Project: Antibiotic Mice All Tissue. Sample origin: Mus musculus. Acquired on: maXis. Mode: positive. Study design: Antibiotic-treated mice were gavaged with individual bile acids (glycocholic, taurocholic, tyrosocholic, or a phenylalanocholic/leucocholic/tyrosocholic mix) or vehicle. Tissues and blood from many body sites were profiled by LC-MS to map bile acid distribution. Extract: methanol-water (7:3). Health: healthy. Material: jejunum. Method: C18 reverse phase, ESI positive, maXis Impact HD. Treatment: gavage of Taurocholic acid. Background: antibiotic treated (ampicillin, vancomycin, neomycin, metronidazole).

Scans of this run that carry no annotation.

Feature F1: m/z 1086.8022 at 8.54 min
ProductMz|INTENSITY
86.0966|55
146.9904|61
511.9731|53
721.4829|140
780.4728|68
780.5529|999
781.5463|440
782.5608|157
783.5624|108

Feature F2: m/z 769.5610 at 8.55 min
ProductMz|INTENSITY
184.0738|999
185.0610|41
185.0777|69
335.2716|44
337.2706|233
338.2811|58
341.3012|76
342.2890|40
599.4943|40
624.5067|82
625.5031|107
626.5250|172
627.5447|353
628.5477|161
629.5459|46
766.5517|83
767.5895|59
769.5629|67

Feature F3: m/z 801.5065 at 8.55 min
ProductMz|INTENSITY
104.1034|30
109.1021|36
146.9782|189
147.1019|37
164.0054|37
175.1431|49
184.0332|41
184.0725|999
185.0818|35
228.1676|32
283.9994|56
337.2712|109
338.2766|29
451.2196|32
524.3163|47
619.4673|53
621.4820|142
745.4714|68

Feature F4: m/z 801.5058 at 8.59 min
ProductMz|INTENSITY
86.0955|57
146.9811|250
172.1159|38
184.0717|999
185.0770|38
193.1554|36
210.1329|37
311.2534|52
337.2755|63
338.2711|36
376.2842|36
463.3201|35
497.2568|53
599.5060|69
619.4598|42
621.4910|127
744.4538|66
745.4665|114

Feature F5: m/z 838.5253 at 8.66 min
ProductMz|INTENSITY
95.0869|93
146.9792|93
184.0727|999
185.0800|214
186.0782|126
337.2745|611
338.2718|146
365.3186|64
385.2712|133
386.2764|145
457.2357|145
505.1873|73
505.2385|103
575.4896|143
575.5251|126
651.4702|74
651.5327|103
780.5314|92

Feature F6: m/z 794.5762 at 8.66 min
ProductMz|INTENSITY
93.0730|47
117.0614|43
146.9798|151
147.1084|72
163.1404|45
183.8690|46
184.0742|999
185.0733|177
186.0780|45
287.2283|43
339.2948|56
597.4821|53
606.4946|47
613.4871|71
653.5455|51
780.5564|43
791.4931|60
792.5967|58

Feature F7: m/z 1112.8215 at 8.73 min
ProductMz|INTENSITY
146.9844|48
721.4808|85
722.4769|32
778.5363|30
780.5533|999
781.5523|540
782.5626|234
783.5615|31
784.5724|34

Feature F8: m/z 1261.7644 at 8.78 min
ProductMz|INTENSITY
186.0737|63
204.0850|186
366.1390|999
367.1436|110
368.1380|27
572.5212|21

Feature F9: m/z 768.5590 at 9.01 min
ProductMz|INTENSITY
117.0543|30
119.0836|55
184.0721|999
185.0770|58
203.1779|45
269.2186|38
339.2838|32
341.3040|90
342.3152|42
363.2978|35
623.5071|43
624.4978|63
624.5308|42
625.5089|114
626.5186|49
627.5399|164
628.5253|49
629.5667|30

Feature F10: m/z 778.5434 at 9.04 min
ProductMz|INTENSITY
86.0963|25
146.9811|174
184.0318|29
184.0735|999
575.4910|34
597.4872|90
598.4895|27
721.4805|64

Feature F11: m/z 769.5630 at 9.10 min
ProductMz|INTENSITY
91.0569|39
95.0834|41
146.9616|39
184.0746|999
190.1588|37
191.1322|53
195.0043|44
213.1650|38
335.2622|34
337.2723|211
338.2717|45
341.2986|59
342.3033|50
625.5083|76
626.4993|61
627.5393|129
628.5370|85
629.5421|106

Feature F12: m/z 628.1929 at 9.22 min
ProductMz|INTENSITY
167.0535|90
223.0611|811
225.0475|263
267.0018|110
281.0478|215
285.0077|379
286.0122|130
299.0594|458
300.0578|200
301.0585|184
341.0137|108
355.0694|999
356.0688|438
357.0644|184
359.0262|259
360.0198|178
361.0331|88
371.1046|171

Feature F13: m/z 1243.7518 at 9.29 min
ProductMz|INTENSITY
146.0663|70
204.0862|272
366.0425|57
366.1408|999
367.1421|129
368.1590|66
528.1964|63
537.5146|45
692.2769|51
782.5731|44
814.5232|46
881.4890|44
1227.7905|58

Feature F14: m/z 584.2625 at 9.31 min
ProductMz|INTENSITY
171.0955|23
227.1161|118
239.1169|30
257.1231|22
269.1165|67
271.1356|26
272.1115|26
283.1056|22
286.1306|298
287.1393|51
295.0599|25
299.1392|999
300.1394|230
301.1367|33
539.2753|30
569.2438|32
570.2487|24
584.2676|65

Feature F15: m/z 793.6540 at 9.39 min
ProductMz|INTENSITY
107.0852|47
176.9932|37
184.0730|588
185.0748|76
186.0854|30
195.0067|33
273.1734|31
337.2721|91
338.2833|33
367.3168|266
368.3099|64
449.3213|999
450.3279|212
451.3329|75
457.2418|63
604.5349|63
649.4124|33
790.6063|45

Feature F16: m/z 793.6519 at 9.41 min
ProductMz|INTENSITY
95.0854|103
146.9814|53
153.0346|46
176.1172|68
184.0729|999
185.0835|86
195.0027|119
241.0925|70
337.2661|112
339.2773|81
367.3172|122
449.3246|568
450.3215|183
455.2196|83
457.2372|123
459.2583|51
483.2846|46
758.4044|52

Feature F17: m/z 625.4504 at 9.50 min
ProductMz|INTENSITY
111.1105|55
141.0151|48
165.0910|769
166.0933|53
188.0316|48
199.0185|49
327.3336|54
341.1233|59
413.9720|74
431.3813|171
432.3859|50
455.9830|51
475.9965|53
477.9866|64
539.9979|154
558.0257|58
622.0292|999
623.0347|215

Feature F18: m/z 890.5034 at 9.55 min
ProductMz|INTENSITY
179.1422|61
284.0005|86
285.0087|103
296.0173|57
317.9896|60
322.0168|74
359.0277|55
385.2749|400
386.2725|186
407.1918|88
407.2459|89
408.2673|144
487.1429|65
487.2197|65
505.2295|999
506.2463|227
566.2762|66
603.5494|70

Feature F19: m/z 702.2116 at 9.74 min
ProductMz|INTENSITY
184.0713|479
223.0623|371
224.0598|144
225.0397|180
281.0519|145
285.0092|372
297.0795|111
299.0610|575
300.0594|218
355.0692|999
356.0687|329
357.0684|205
359.0265|445
360.0285|206
371.1006|308
429.0814|175
430.0911|164
431.0859|108

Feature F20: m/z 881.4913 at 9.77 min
ProductMz|INTENSITY
105.0717|70
107.0510|35
109.1047|40
121.0980|35
131.0853|83
133.1043|66
145.1014|44
265.9886|41
283.9926|50
305.9456|40
305.9784|293
306.9886|90
311.2366|33
385.2054|45
385.2710|999
386.2765|110
601.5157|54
603.5262|48

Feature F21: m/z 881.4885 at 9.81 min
ProductMz|INTENSITY
105.0686|37
109.0990|55
133.1011|41
147.1191|81
149.0956|37
184.0710|69
250.1790|37
268.0053|73
284.0010|92
305.9782|509
306.9826|57
337.2765|73
385.1999|92
385.2216|103
385.2723|999
386.2783|244
577.5188|45
604.5495|44

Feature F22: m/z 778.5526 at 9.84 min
ProductMz|INTENSITY
117.0967|45
119.0828|44
133.0867|32
146.9814|120
149.1380|36
184.0721|999
223.0623|34
261.1388|34
282.2724|43
399.2556|39
554.5156|46
575.4974|48
595.4579|44
598.5029|37
637.5421|30
639.5413|33
719.4860|33

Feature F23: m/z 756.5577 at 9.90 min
ProductMz|INTENSITY
184.0724|999
185.0747|42
756.5584|209

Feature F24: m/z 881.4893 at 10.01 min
ProductMz|INTENSITY
129.0523|73
173.1311|44
175.1478|74
181.1587|44
184.0705|44
219.1722|46
268.0047|127
268.9997|44
283.0127|109
283.9985|169
305.9825|245
385.2711|999
386.2768|179
430.1705|49
469.3265|57
601.5208|68
625.4982|53
864.7043|45

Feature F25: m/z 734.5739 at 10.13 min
ProductMz|INTENSITY
97.0547|64
143.1278|50
175.1374|126
184.0729|999
185.0787|78
225.9472|51
264.2668|70
272.2644|63
282.2752|107
304.3142|50
344.2624|52
369.3536|56
408.2985|56
554.5048|70
657.3035|57

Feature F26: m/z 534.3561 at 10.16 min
ProductMz|INTENSITY
148.9740|42
200.1927|31
281.2970|121
282.2141|33
282.2786|999
283.2839|40
299.2728|33
299.3044|152
399.7473|38
516.3669|32

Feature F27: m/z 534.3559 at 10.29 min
ProductMz|INTENSITY
93.0064|27
261.2625|30
266.9373|37
281.2970|206
282.2783|999
299.3040|169
310.3101|29
363.7803|28
377.7988|31

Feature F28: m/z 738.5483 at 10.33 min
ProductMz|INTENSITY
115.0782|50
117.0904|123
157.1254|49
164.9168|46
173.1175|64
175.1319|104
184.0580|121
184.0762|141
233.1764|67
234.1712|55
271.1929|44
273.2083|52
291.2224|58
505.3254|85
542.3835|45
599.5023|137
616.4426|53
738.5518|999

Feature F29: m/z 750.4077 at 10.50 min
ProductMz|INTENSITY
148.9989|75
171.1086|39
172.0962|44
184.0857|48
197.1882|45
264.8495|47
337.2722|51
361.2713|44
606.5420|60
709.1876|55
709.2928|78
709.3776|999
710.3262|97
710.3771|268
711.2457|41
711.3712|484
712.3901|143
713.4127|42

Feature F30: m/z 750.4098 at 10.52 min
ProductMz|INTENSITY
121.1101|40
176.0659|39
184.0461|58
197.0831|42
209.1840|45
266.2838|53
279.2701|64
385.2378|42
385.2884|42
389.2821|39
709.3777|999
710.3243|70
710.3831|771
711.3861|494
712.3671|101
750.4122|46

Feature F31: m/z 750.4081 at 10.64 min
ProductMz|INTENSITY
709.1896|21
709.2750|40
709.3808|999
710.2873|30
710.3840|410
711.3773|401
712.3811|141
713.3708|22

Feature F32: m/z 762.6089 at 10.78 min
ProductMz|INTENSITY
142.9147|61
164.9235|106
167.0534|74
184.0188|66
184.0725|999
227.8839|54
265.2153|67
282.2810|127
283.2863|102
300.2901|118
311.2508|62
372.3133|76
457.2476|64
582.5425|98
583.5582|61
643.5229|66
644.5413|69
723.4751|53

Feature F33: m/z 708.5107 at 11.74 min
ProductMz|INTENSITY
175.0269|51
222.8727|51
439.1885|82
495.2663|524
496.2706|190
497.2772|77
551.3303|905
552.3282|311
553.3284|89
607.2906|55
607.3929|999
608.3120|75
608.3922|558
609.4021|133
663.3853|61
663.4561|767
664.4587|247
665.4631|162

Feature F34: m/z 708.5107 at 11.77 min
ProductMz|INTENSITY
439.2058|86
495.1848|23
495.2680|576
496.2695|203
497.2737|45
551.3294|953
552.3297|338
553.3353|110
607.3889|999
608.3380|42
608.3957|358
609.3949|63
639.4881|26
640.4909|32
663.4543|800
664.4030|47
664.4584|285
665.4567|117

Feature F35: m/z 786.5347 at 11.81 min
ProductMz|INTENSITY
122.0709|48
122.0972|73
123.0974|88
124.0867|999
125.0879|80
127.0916|48
127.1254|57
146.9860|51
183.1156|49
184.0735|913
185.0727|125
267.2636|44
270.9761|43
460.8942|48
495.2620|58
551.3302|46
607.3979|60
663.4442|58

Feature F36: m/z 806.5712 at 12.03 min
ProductMz|INTENSITY
101.0604|52
129.0466|49
142.1266|58
146.9815|176
164.0083|75
180.8941|56
184.0744|999
187.9799|57
200.8642|51
252.9177|49
275.8960|51
488.9164|49
560.5018|104
561.5027|79
578.4061|49
626.5051|62

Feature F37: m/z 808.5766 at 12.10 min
ProductMz|INTENSITY
140.9655|54
146.9825|317
164.9907|80
184.0219|52
184.0721|999
185.0755|93
198.8520|59
208.8944|64
251.9808|65
270.9696|49
560.4535|55
560.4954|120
561.4991|50
749.4953|106
806.5638|51
808.5753|85

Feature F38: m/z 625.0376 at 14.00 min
ProductMz|INTENSITY
393.9691|38
413.9751|24
415.9751|21
455.9817|28
477.9921|52
540.0046|106
541.0135|26
558.0157|40
622.0291|999
623.0313|251
